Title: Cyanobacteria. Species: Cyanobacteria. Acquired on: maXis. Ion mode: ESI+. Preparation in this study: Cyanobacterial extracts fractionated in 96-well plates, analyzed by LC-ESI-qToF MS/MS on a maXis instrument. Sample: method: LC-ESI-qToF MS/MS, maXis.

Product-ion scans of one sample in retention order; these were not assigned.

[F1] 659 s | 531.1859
Mass, RelativeIntensity
110.0648, 20
158.9119, 17
177.1096, 25
191.0423, 18
213.0727, 19
226.1515, 19
226.8729, 32
250.8300, 18
257.1212, 19
273.0780, 22
275.1127, 24
279.0964, 100
280.0951, 19
280.1764, 19
287.7000, 18
289.0361, 27
309.8416, 18
391.2521, 19
398.7776, 20
404.2598, 18
409.2720, 27
481.2309, 18
484.4313, 30
491.1418, 29
521.3940, 21
527.8381, 20
528.2313, 33
529.1888, 44

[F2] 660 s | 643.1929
Mass, RelativeIntensity
151.0564, 5
165.0360, 5
175.0528, 6
185.0804, 7
221.0415, 7
226.8751, 7
249.0570, 8
252.7920, 5
262.1193, 6
279.0954, 8
289.1057, 5
307.0879, 5
334.1266, 6
363.0828, 5
443.1590, 6
527.2213, 7
533.1772, 5
575.0952, 5
597.2430, 11
598.2528, 7
611.7443, 5
628.1773, 6
638.9114, 5
640.2198, 63
640.3372, 8
640.7191, 100
641.2205, 38
641.2865, 6

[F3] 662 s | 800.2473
Mass, RelativeIntensity
173.1210, 5
214.9718, 7
216.9671, 15
226.9509, 8
243.0013, 5
245.0033, 7
245.1105, 4
335.2606, 8
362.9208, 6
430.9019, 6
498.9028, 5
519.2939, 17
520.2932, 5
538.5471, 4
556.5803, 17
557.5769, 6
558.5904, 5
584.6111, 12
599.2887, 6
599.3231, 6
661.6263, 5
796.4934, 6
796.5605, 5
797.1868, 5
797.5121, 35
797.7689, 5
798.5732, 100
798.7069, 5

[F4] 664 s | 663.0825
Mass, RelativeIntensity
221.0463, 7
249.0531, 8
307.0813, 7
320.7519, 12
391.6621, 7
459.6759, 9
461.0733, 13
473.3593, 7
495.0882, 6
516.9925, 7
533.0663, 17
534.0769, 8
535.0803, 100
536.0825, 21
536.1927, 7
575.0969, 15
576.1041, 15
577.1119, 98
578.1151, 48
579.1157, 13
580.1538, 9
594.2197, 7
621.0837, 17
622.0941, 8
646.4185, 7
659.2281, 6
659.4048, 8
661.2345, 17

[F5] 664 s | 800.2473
Mass, RelativeIntensity
146.0681, 5
214.8989, 6
216.8916, 10
226.8668, 5
345.9633, 5
362.8020, 5
374.0770, 5
390.1003, 5
449.1570, 5
519.1051, 15
520.1122, 7
523.4140, 5
524.0143, 9
525.0388, 5
552.3500, 5
556.3905, 12
557.3878, 12
584.3982, 11
585.4089, 11
647.0491, 5
647.1604, 5
661.3854, 5
733.1429, 4
797.2424, 22
797.4376, 7
798.2952, 100
798.3978, 8
798.4418, 11

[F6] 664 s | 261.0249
Mass, RelativeIntensity
105.0365, 85
109.0673, 98
178.9258, 77
188.9172, 100
191.9182, 81
199.2334, 94
221.0345, 89
222.8635, 79
246.1414, 66
249.0249, 92
251.8177, 70
258.9466, 87
259.0330, 92
259.1964, 77

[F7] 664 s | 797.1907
Mass, RelativeIntensity
136.0312, 41
170.1077, 40
192.0064, 41
192.0505, 47
226.8698, 91
307.1162, 49
315.0473, 45
315.1144, 39
342.0183, 43
415.1585, 45
515.9705, 38
519.1139, 44
520.3049, 37
584.4111, 50
669.2481, 40
708.7497, 37
730.5377, 42
751.2369, 50
778.6305, 43
787.6175, 39
793.2825, 76
794.2186, 62
794.2703, 74
794.3776, 82
795.1780, 38
795.2886, 100
795.3649, 61
795.4215, 48

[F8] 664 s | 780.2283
Mass, RelativeIntensity
133.0517, 22
135.0352, 22
139.1001, 25
148.0370, 32
160.0189, 22
226.8796, 23
228.8830, 28
248.0242, 25
259.1195, 25
263.0340, 29
296.0147, 24
321.1262, 24
347.0930, 22
391.1346, 22
448.0529, 22
475.1489, 22
509.1279, 25
524.1228, 100
525.6743, 23
532.2090, 22
613.2176, 28
633.2302, 22
659.4271, 22
691.7274, 26
776.4344, 32
777.4351, 26
778.2587, 30
778.3134, 40

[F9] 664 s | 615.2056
Mass, RelativeIntensity
120.0489, 18
183.0453, 17
209.0435, 18
210.0689, 17
226.8752, 21
263.0418, 17
279.0934, 28
315.1144, 16
316.0784, 16
319.0366, 19
319.1539, 17
357.1170, 32
359.1275, 41
360.1434, 17
369.1214, 23
377.0461, 16
387.0723, 19
433.1427, 21
501.1766, 17
573.2501, 28
577.6661, 20
582.2134, 18
582.7080, 17
611.2191, 44
611.7135, 33
612.2103, 35
613.1252, 54
613.2239, 100

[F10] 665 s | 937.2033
Mass, RelativeIntensity
304.9786, 9
313.1653, 19
314.1658, 10
335.1375, 9
458.3058, 10
486.2815, 8
497.1356, 13
528.3503, 12
528.3812, 11
539.0439, 11
634.6500, 9
659.1298, 100
660.1311, 50
661.1382, 11
681.1035, 33
682.1069, 19
683.1089, 11
727.2113, 10
728.2134, 10
775.2563, 17
776.2586, 22
810.2474, 12
811.2405, 10
812.2488, 12
852.2687, 8
868.3732, 12
921.1514, 8
934.3033, 8

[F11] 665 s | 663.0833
Mass, RelativeIntensity
226.8715, 11
252.8004, 8
362.7987, 12
407.0894, 8
430.7669, 12
460.0638, 10
463.0903, 11
524.6433, 9
533.0709, 9
535.0781, 69
536.0872, 31
537.0809, 9
548.2141, 8
550.1118, 9
575.0955, 12
576.0993, 12
577.1119, 100
578.1165, 33
579.0974, 8
621.0920, 27
621.2202, 8
622.0925, 16
659.3885, 9
660.2769, 8
660.3260, 9
660.3980, 10
661.0318, 9
661.2361, 14

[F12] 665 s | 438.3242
Mass, RelativeIntensity
105.0405, 70
173.0605, 51
186.1595, 59
214.1750, 93
242.2019, 53
249.2099, 69
253.0378, 81
261.0574, 73
261.1249, 51
282.9511, 74
294.1858, 57
321.7527, 56
355.8513, 73
356.0878, 53
371.0368, 89
372.0326, 60
373.0959, 77
382.8206, 59
435.0289, 51
435.1680, 100
436.2225, 46
